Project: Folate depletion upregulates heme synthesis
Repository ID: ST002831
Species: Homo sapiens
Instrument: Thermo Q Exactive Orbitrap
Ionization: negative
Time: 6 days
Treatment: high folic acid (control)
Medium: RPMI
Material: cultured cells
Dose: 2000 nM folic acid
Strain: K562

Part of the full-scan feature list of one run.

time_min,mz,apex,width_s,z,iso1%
5.77,156.024,1.5e5,9,-,-
5.77,200.036,1.2e5,30,-,-
5.77,389.084,9.7e4,23,-,-
5.77,130.082,9.6e4,13,-,-
5.77,168.997,9.0e4,41,-,-
5.82,391.063,1.5e5,26,1,16
5.84,161.009,4.8e5,50,-,-
5.84,130.082,1.4e5,13,-,-
5.84,190.036,1.2e5,22,-,-
5.88,137.104,6.2e5,17,-,-
5.88,200.012,4.4e5,37,-,-
5.88,171.041,2.1e5,13,-,-
5.88,244.018,1.1e5,25,-,-
5.88,476.116,1.0e5,36,1,29
5.88,112.052,8.7e4,113,-,-
5.88,200.097,8.5e4,9,-,-
5.91,201.017,1.3e5,15,-,-
5.91,200.032,1.3e5,9,-,-
5.91,130.083,9.5e4,15,-,-
5.95,199.025,5.0e5,28,-,-
5.95,362.037,1.1e5,25,-,-
5.95,267.073,9.3e4,17,-,-
5.98,156.037,1.1e5,15,-,-
6.00,228.015,1.7e5,36,-,-
6.04,434.058,1.2e5,18,-,-
6.09,378.068,1.8e5,14,1,18
6.09,373.985,1.7e5,15,-,-
6.11,430.074,2.3e5,12,1,22
6.17,229.046,2.6e5,19,-,-
6.17,177.040,1.8e5,30,-,-
6.17,218.067,1.1e5,22,-,-
6.20,276.072,6.2e5,18,1,13
6.20,284.997,2.7e5,19,-,-
6.20,214.119,2.1e5,17,-,-
6.20,258.025,1.8e5,33,1,12
6.20,402.115,1.3e5,12,1,22
6.20,199.036,1.1e5,41,-,-
6.24,201.088,5.8e5,15,1,10
6.24,385.042,1.8e5,4,-,-
6.24,225.064,1.2e5,17,-,-
